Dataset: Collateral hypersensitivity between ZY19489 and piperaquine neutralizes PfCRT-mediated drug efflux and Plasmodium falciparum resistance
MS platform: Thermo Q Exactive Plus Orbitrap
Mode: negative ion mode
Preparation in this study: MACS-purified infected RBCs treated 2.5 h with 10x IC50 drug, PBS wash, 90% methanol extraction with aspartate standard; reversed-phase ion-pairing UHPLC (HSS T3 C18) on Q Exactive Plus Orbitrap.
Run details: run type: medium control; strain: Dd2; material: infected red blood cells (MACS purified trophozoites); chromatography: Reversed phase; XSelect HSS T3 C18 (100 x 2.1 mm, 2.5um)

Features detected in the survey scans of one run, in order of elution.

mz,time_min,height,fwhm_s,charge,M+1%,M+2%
349.222,19.72,9.0e4,9,-,-,-
381.313,19.72,6.8e4,10,-,-,-
372.214,19.73,3.5e5,6,-,-,-
279.160,19.73,1.5e5,6,-,-,-
536.371,19.73,1.4e5,4,-,-,-
388.233,19.73,1.0e5,6,-,-,-
397.235,19.73,7.7e4,14,-,-,-
469.329,19.73,7.3e4,6,-,-,-
375.229,19.73,7.0e4,39,-,-,-
283.203,19.73,6.5e4,13,-,-,-
286.203,19.73,3.4e5,6,-,-,-
355.297,19.73,3.2e5,7,1,23,-
395.256,19.73,1.8e5,61,-,-,-
331.180,19.73,1.6e5,9,-,-,-
418.292,19.73,1.2e5,5,-,-,-
405.259,19.73,1.1e5,14,-,-,-
592.433,19.73,7.8e4,3,-,-,-
293.140,19.73,6.8e4,6,-,-,-
258.171,19.73,6.7e4,5,-,-,-
451.355,19.73,6.6e4,6,-,-,-
349.250,19.74,4.7e5,9,1,22,-
385.227,19.74,2.2e5,7,-,-,-
373.235,19.74,1.7e5,7,-,-,-
316.229,19.74,1.5e5,6,-,-,-
413.266,19.74,1.4e5,37,-,-,-
386.255,19.74,1.2e5,24,-,-,-
353.318,19.74,8.2e4,19,-,-,-
392.317,19.74,7.5e4,3,-,-,-
414.287,19.74,7.2e4,8,-,-,-
404.263,19.74,7.0e4,12,-,-,-
481.365,19.74,6.9e4,6,-,-,-
364.250,19.75,5.1e5,9,1,21,-
370.216,19.75,4.9e5,5,1,28,-
335.211,19.75,4.1e5,16,-,-,-
371.255,19.75,3.1e5,11,1,21,17
332.224,19.75,2.8e5,10,1,20,-
336.218,19.75,2.6e5,31,1,20,-
396.239,19.75,2.5e5,9,-,-,-
494.397,19.75,1.2e5,6,-,-,-
372.195,19.75,1.1e5,5,-,-,-
437.266,19.75,8.7e4,72,-,-,-
439.267,19.75,8.5e4,4,-,-,-
661.553,19.75,8.2e4,3,-,-,-
484.412,19.75,7.6e4,7,-,-,-
325.203,19.75,7.5e4,12,-,-,-
347.211,19.75,7.4e4,6,-,-,-
319.216,19.75,7.3e4,9,-,-,-
390.242,19.75,6.9e4,6,-,-,-
367.225,19.76,6.5e4,10,-,-,-
392.209,19.77,3.7e5,5,1,23,-
256.228,19.77,3.2e5,5,1,17,-
296.223,19.77,1.7e5,6,-,-,-
470.397,19.77,1.7e5,7,-,-,-
347.234,19.77,1.7e5,32,-,-,-
292.205,19.78,2.3e5,5,-,-,-
305.209,19.78,2.2e5,5,-,-,-
440.264,19.78,1.8e5,5,-,-,-
361.227,19.78,1.3e5,9,-,-,-
318.229,19.78,1.2e5,6,-,-,-
306.185,19.78,9.5e4,13,-,-,-
313.222,19.78,8.3e4,8,-,-,-
365.222,19.78,7.0e4,3,-,-,-
281.187,19.78,6.8e4,10,-,-,-
418.260,19.79,3.1e5,6,1,26,-
323.271,19.79,1.7e5,6,-,-,-
425.266,19.79,1.4e5,70,-,-,-
404.245,19.79,1.1e5,36,-,-,-
435.270,19.79,1.0e5,5,-,-,-
408.324,19.79,9.9e4,5,-,-,-
294.219,19.79,8.6e4,5,-,-,-
318.166,19.79,7.7e4,3,-,-,-
650.991,19.79,7.4e4,3,-,-,-
434.273,19.79,7.3e4,4,-,-,-
401.222,19.79,7.2e4,24,-,-,-
293.224,19.79,6.8e4,7,-,-,-
405.240,19.79,6.7e4,15,-,-,-
544.967,19.80,5.6e5,4,1,11,-
359.256,19.80,5.5e5,10,1,19,-
365.197,19.80,2.1e5,5,-,-,-
358.239,19.80,2.1e5,5,-,-,-
394.216,19.80,1.8e5,5,1,37,-
390.229,19.80,1.5e5,24,-,-,-
328.169,19.80,1.2e5,5,-,-,-
478.318,19.80,1.1e5,7,-,-,-
340.228,19.80,1.1e5,4,-,-,-
428.266,19.80,1.0e5,12,-,-,-
354.239,19.80,1.0e5,5,-,-,-
293.195,19.80,9.4e4,6,-,-,-
431.313,19.80,9.3e4,21,-,-,-
376.214,19.80,9.2e4,77,-,-,-
523.339,19.80,6.8e4,3,-,-,-
452.266,19.80,6.7e4,13,-,-,-
275.187,19.81,2.6e5,6,-,-,-
285.126,19.81,2.3e5,5,-,-,-
316.169,19.81,2.2e5,6,-,-,-
307.203,19.81,1.5e5,7,-,-,-
341.209,19.81,7.4e4,10,-,-,-
276.197,19.81,7.2e4,6,-,-,-
362.282,19.82,2.5e5,6,-,-,-
317.245,19.82,7.3e4,4,-,-,-
376.233,19.82,7.0e4,3,-,-,-
330.184,19.84,6.6e5,5,1,16,35
251.153,19.84,4.5e5,5,-,-,-
395.244,19.84,2.8e5,5,1,19,-
389.245,19.84,1.1e5,30,-,-,-
419.233,19.84,9.9e4,12,-,-,-
265.145,19.84,9.8e4,4,-,-,-
362.245,19.84,9.3e4,7,-,-,-
375.206,19.84,9.1e4,10,-,-,-
415.354,19.84,9.0e4,6,-,-,-
426.298,19.84,6.5e4,6,-,-,-
453.370,19.85,5.7e5,6,1,28,-
359.292,19.85,3.7e5,6,1,21,-
473.218,19.85,2.0e5,5,1,26,-
329.216,19.85,1.5e5,6,-,-,-
393.349,19.85,1.3e5,7,-,-,-
369.248,19.85,1.1e5,20,-,-,-
526.496,19.85,9.3e4,5,-,-,-
429.326,19.85,8.3e4,6,-,-,-
326.316,19.85,7.3e4,4,-,-,-
509.360,19.85,7.0e4,7,-,-,-
307.155,19.85,7.0e4,4,-,-,-
285.227,19.85,6.5e4,4,-,-,-
373.227,19.86,1.5e5,6,-,-,-
262.145,19.86,1.4e5,5,-,-,-
299.271,19.86,9.9e4,6,-,-,-
345.276,19.86,8.4e4,6,-,-,-
330.229,19.87,4.8e5,22,1,18,-
609.522,19.87,4.5e5,3,1,41,-
431.335,19.87,3.4e5,5,1,18,44
621.522,19.87,2.7e5,5,1,41,-
408.310,19.87,2.6e5,5,1,19,-
304.169,19.87,1.2e5,6,-,-,-
392.317,19.87,1.1e5,7,-,-,-
281.176,19.87,9.1e4,7,-,-,-
607.506,19.87,8.6e4,6,-,-,-
411.242,19.87,8.2e4,4,-,-,-
349.143,19.87,7.2e4,4,-,-,-
611.539,19.87,6.9e4,2,-,-,-
398.274,19.87,6.5e4,12,-,-,-
387.328,19.88,5.4e5,5,1,18,96
291.161,19.88,5.2e5,5,1,18,-
658.582,19.88,3.4e5,5,1,41,-
290.176,19.88,2.6e5,16,-,-,-
653.621,19.88,1.8e5,5,1,42,-
595.506,19.88,1.0e5,4,-,-,-
386.328,19.88,7.7e4,3,-,-,-
255.197,19.88,7.6e4,7,-,-,-
497.324,19.88,7.3e4,9,-,-,-
597.522,19.88,7.0e4,3,-,-,-
277.145,19.89,4.2e5,5,-,-,-
430.293,19.89,1.1e5,4,-,-,-
514.372,19.89,9.1e4,6,-,-,-
422.295,19.89,9.0e4,4,-,-,-
403.274,19.90,5.4e5,5,1,21,31
346.203,19.90,2.0e5,7,-,-,-
542.367,19.90,9.7e4,4,-,-,-
311.187,19.90,9.5e4,4,-,-,-
463.337,19.90,8.5e4,2,-,-,-
445.321,19.90,8.1e4,12,-,-,-
329.209,19.90,8.1e4,5,-,-,-
321.196,19.90,8.0e4,10,-,-,-
268.156,19.90,7.6e4,31,-,-,-
277.192,19.90,6.8e4,10,-,-,-
393.295,19.90,6.7e4,20,-,-,-
313.250,19.91,6.3e5,5,1,16,-
439.354,19.91,4.2e5,9,1,25,-
373.271,19.91,3.9e5,7,1,21,-
421.271,19.91,3.7e5,7,1,28,-
265.181,19.91,3.6e5,5,-,-,-
543.363,19.91,2.0e5,5,1,25,-
328.250,19.91,1.9e5,6,-,-,-
515.368,19.91,1.7e5,12,-,-,-
486.305,19.91,1.6e5,5,-,-,-
342.265,19.91,1.1e5,7,-,-,-
350.174,19.91,1.0e5,17,-,-,-
377.245,19.91,1.0e5,52,-,-,-
377.258,19.91,8.6e4,16,-,-,-
290.190,19.91,8.3e4,3,-,-,-
419.256,19.91,7.5e4,62,-,-,-
251.165,19.91,7.4e4,9,-,-,-
428.321,19.91,7.4e4,4,-,-,-
402.266,19.91,7.1e4,3,-,-,-
513.391,19.92,4.0e5,5,1,27,-
487.301,19.92,3.4e5,5,1,25,-
314.234,19.92,2.7e5,6,-,-,-
557.490,19.92,2.6e5,4,1,32,-
525.391,19.92,2.4e5,5,1,26,-
372.276,19.92,2.2e5,5,-,-,-
499.376,19.92,1.4e5,4,-,-,-
553.423,19.92,1.1e5,4,-,-,-
501.391,19.92,1.1e5,5,-,-,-
531.402,19.92,9.7e4,4,-,-,-
515.407,19.92,9.6e4,5,-,-,-
376.245,19.92,7.9e4,3,-,-,-
584.465,19.92,7.9e4,4,-,-,-
499.412,19.92,7.0e4,5,-,-,-
291.198,19.93,1.7e5,5,-,-,-
544.433,19.93,1.4e5,3,-,-,-
349.221,19.93,1.2e5,6,-,-,-
389.303,19.93,1.2e5,5,-,-,-
364.194,19.93,1.2e5,3,-,-,-
540.402,19.93,1.1e5,4,-,-,-
408.200,19.93,9.6e4,3,-,-,-
459.344,19.93,8.5e4,5,-,-,-
529.386,19.93,7.4e4,4,-,-,-
540.438,19.93,7.1e4,5,-,-,-
478.301,19.93,7.0e4,3,-,-,-
413.274,19.93,6.7e4,7,-,-,-
461.360,19.94,4.6e5,3,1,21,-
312.180,19.94,3.8e5,5,-,-,-
503.407,19.94,3.5e5,3,1,28,-
263.213,19.94,3.4e5,5,-,-,-
485.397,19.94,3.0e5,4,1,28,-
350.217,19.94,2.3e5,5,-,-,-
386.211,19.94,2.0e5,7,-,-,-
334.208,19.94,1.9e5,5,-,-,-
565.423,19.94,1.7e5,9,-,-,-
422.339,19.94,1.6e5,5,-,-,-
514.423,19.94,1.6e5,4,-,-,-
483.343,19.94,1.5e5,5,-,-,-
433.357,19.94,1.4e5,6,-,-,-
581.418,19.94,1.1e5,4,-,-,-
326.165,19.94,9.6e4,4,-,-,-
628.564,19.94,9.4e4,4,-,-,-
582.449,19.94,8.5e4,3,-,-,-
407.204,19.94,8.2e4,4,-,-,-
494.397,19.94,7.7e4,8,-,-,-
363.197,19.94,7.7e4,3,-,-,-
258.208,19.94,7.6e4,13,-,-,-
586.481,19.94,7.5e4,3,-,-,-
583.434,19.94,7.3e4,4,-,-,-
554.417,19.94,7.2e4,3,-,-,-
404.267,19.94,6.6e4,8,-,-,-
576.467,19.94,6.6e4,2,-,-,-
457.402,19.95,6.5e5,16,1,28,-
317.201,19.95,3.2e5,5,1,16,35
410.255,19.95,3.1e5,29,1,23,-
512.407,19.95,3.1e5,3,1,34,-
511.376,19.95,1.9e5,5,1,28,-
596.465,19.95,1.2e5,4,-,-,-
319.216,19.95,9.7e4,6,-,-,-
443.386,19.95,9.3e4,8,-,-,-
469.438,19.95,7.8e4,23,-,-,-
390.266,19.96,2.7e5,9,-,-,-
365.281,19.96,2.5e5,7,1,22,-
428.277,19.96,7.9e4,5,-,-,-
401.258,19.97,4.8e5,6,1,21,38
281.224,19.97,3.3e5,6,1,16,-
566.454,19.97,1.6e5,6,-,-,-
279.244,19.98,3.1e5,5,1,17,-
487.412,19.98,1.8e5,4,-,-,-
523.412,19.98,1.7e5,13,1,34,-
426.323,19.98,1.6e5,7,-,-,-
321.255,19.98,8.1e4,25,-,-,-
389.222,19.98,7.6e4,6,-,-,-
429.253,19.98,6.9e4,13,-,-,-
307.155,19.98,6.4e4,4,-,-,-
415.238,19.99,7.6e4,28,-,-,-
316.229,19.99,7.2e4,8,-,-,-
421.249,19.99,7.1e4,13,-,-,-
271.192,19.99,6.5e4,3,-,-,-
337.250,20.00,5.2e5,6,1,20,-
302.234,20.00,2.5e5,6,-,-,-
426.250,20.00,1.5e5,7,-,-,-
451.355,20.00,1.3e5,15,-,-,-
402.206,20.00,8.3e4,13,-,-,-
471.362,20.00,7.9e4,4,-,-,-
368.292,20.00,7.4e4,4,-,-,-
385.234,20.00,6.6e4,5,-,-,-
256.192,20.01,5.9e5,8,1,16,-
292.205,20.01,3.5e5,5,-,-,-
324.255,20.01,2.1e5,6,-,-,-
294.202,20.01,1.1e5,4,-,-,-
352.250,20.02,5.9e5,8,1,20,-
368.245,20.02,5.8e5,21,-,-,-
263.165,20.02,5.2e5,5,1,18,-
428.313,20.02,1.7e5,7,-,-,-
369.313,20.02,1.7e5,9,-,-,-
388.233,20.02,1.6e5,5,-,-,-
377.258,20.02,8.8e4,6,-,-,-
387.237,20.02,7.8e4,3,-,-,-
263.140,20.02,7.5e4,3,-,-,-
431.256,20.02,7.2e4,11,-,-,-
455.277,20.02,6.7e4,14,-,-,-
285.219,20.03,3.3e5,5,1,15,-
345.240,20.03,2.8e5,5,-,-,-
308.224,20.03,2.7e5,13,1,22,-
475.355,20.03,1.3e5,6,-,-,-
309.255,20.03,1.1e5,6,-,-,-
321.196,20.03,1.1e5,4,-,-,-
407.269,20.03,9.9e4,8,-,-,-
441.261,20.03,8.5e4,30,-,-,-
307.042,20.03,7.8e4,27,-,-,-
463.282,20.03,7.4e4,80,-,-,-
433.271,20.04,1.2e5,80,-,-,-
400.318,20.04,7.8e4,5,-,-,-
431.313,20.04,7.0e4,12,-,-,-
423.251,20.04,6.7e4,10,-,-,-
404.221,20.05,8.7e4,11,-,-,-
283.192,20.05,7.1e4,14,-,-,-
360.240,20.06,5.6e5,6,1,18,-
594.964,20.06,5.5e5,4,1,12,-
318.208,20.06,2.4e5,8,1,22,-
492.406,20.06,2.4e5,12,1,32,-
336.255,20.06,2.1e5,12,-,-,-
336.195,20.06,1.9e5,6,-,-,-
374.234,20.06,1.3e5,9,-,-,-
433.320,20.06,8.0e4,5,-,-,-
467.277,20.06,7.3e4,29,-,-,-
497.397,20.06,6.8e4,36,-,-,-
386.235,20.06,6.7e4,5,-,-,-
424.307,20.06,6.5e4,10,-,-,-
372.232,20.07,5.8e5,7,-,-,-
320.224,20.07,5.2e5,9,1,22,49
357.196,20.07,4.8e5,5,1,18,31
392.245,20.07,4.6e5,10,1,21,-
414.229,20.07,1.0e5,5,-,-,-
425.258,20.07,9.4e4,4,-,-,-
413.232,20.07,7.7e4,3,-,-,-
333.248,20.07,7.2e4,3,-,-,-
365.318,20.08,1.4e5,5,-,-,-
474.370,20.08,8.2e4,5,-,-,-
307.203,20.08,6.7e4,9,-,-,-
330.208,20.09,2.5e5,6,1,23,-
379.261,20.09,2.2e5,35,1,25,-
374.229,20.09,1.7e5,8,-,-,-
387.243,20.10,5.1e5,7,1,20,31
403.274,20.10,2.9e5,8,-,-,-
373.235,20.10,1.7e5,9,-,-,-
390.243,20.10,7.4e4,11,-,-,-
339.302,20.10,6.6e4,13,-,-,-
427.318,20.11,5.3e5,9,1,26,-
355.261,20.11,4.2e5,10,1,20,-
397.271,20.11,3.8e5,20,1,22,-
359.256,20.11,3.5e5,6,1,19,20
437.303,20.11,2.9e5,40,1,23,-
471.381,20.11,2.5e5,10,1,31,-
383.329,20.11,2.4e5,5,-,-,-
288.218,20.11,2.2e5,5,-,-,-
385.308,20.11,2.0e5,6,-,-,-
439.282,20.11,1.5e5,35,-,-,-
363.266,20.11,1.1e5,55,-,-,-
441.253,20.11,1.1e5,6,-,-,-
405.271,20.11,9.0e4,7,-,-,-
414.261,20.11,8.8e4,6,-,-,-
358.316,20.11,8.0e4,6,-,-,-
445.272,20.11,6.5e4,47,-,-,-
297.219,20.12,4.3e5,9,1,19,-
356.281,20.12,1.2e5,7,-,-,-
393.295,20.12,1.1e5,10,-,-,-
432.253,20.12,6.8e4,3,-,-,-
370.260,20.14,2.6e5,36,1,22,-
250.145,20.15,3.8e5,9,1,18,-
479.386,20.15,3.4e5,6,1,29,-
283.239,20.15,2.8e5,6,1,19,-
359.211,20.15,2.6e5,6,-,-,-
361.208,20.15,9.1e4,5,-,-,-
319.216,20.16,1.8e5,6,-,-,-
403.261,20.16,1.2e5,17,-,-,-
417.276,20.16,1.1e5,47,-,-,-
327.218,20.16,7.8e4,3,-,-,-
464.322,20.16,6.5e4,8,-,-,-
398.211,20.17,5.1e5,5,1,24,32
399.287,20.17,4.9e5,13,1,24,-
302.234,20.17,4.4e5,5,-,-,-
335.271,20.17,3.3e5,13,1,19,-
322.203,20.17,2.1e5,12,-,-,-
391.261,20.17,1.5e5,41,-,-,-
390.262,20.17,9.6e4,10,-,-,-
525.428,20.17,9.5e4,17,-,-,-
408.276,20.18,3.6e5,6,1,27,-
422.256,20.18,2.8e5,6,1,23,-
441.297,20.18,1.9e5,14,-,-,-
484.376,20.18,1.6e5,6,-,-,-
386.292,20.18,1.3e5,5,-,-,-
422.339,20.18,1.0e5,8,-,-,-
477.298,20.18,9.3e4,68,-,-,-
398.311,20.18,7.3e4,9,-,-,-
332.245,20.19,6.6e5,5,1,17,-
357.240,20.19,5.4e5,6,1,17,-
299.190,20.19,5.3e5,5,1,19,33
451.282,20.19,1.9e5,38,-,-,-
527.434,20.19,1.7e5,3,-,-,-
333.196,20.19,1.2e5,5,-,-,-
393.295,20.19,1.2e5,5,-,-,-
327.237,20.19,1.1e5,7,-,-,-
397.230,20.19,1.1e5,5,-,-,-
462.854,20.19,1.1e5,4,-,-,-
432.385,20.19,8.7e4,28,-,-,-
386.275,20.19,8.4e4,9,-,-,-
438.244,20.19,7.8e4,3,-,-,-
318.229,20.19,6.6e4,5,-,-,-
371.234,20.19,6.5e4,3,-,-,-
426.877,20.20,5.0e5,5,-,-,-
486.898,20.20,4.2e5,5,1,12,-
432.868,20.20,3.1e5,5,-,-,-
492.889,20.20,2.7e5,5,-,-,-
464.851,20.20,2.1e5,6,-,-,-
318.905,20.20,1.8e5,5,-,-,-
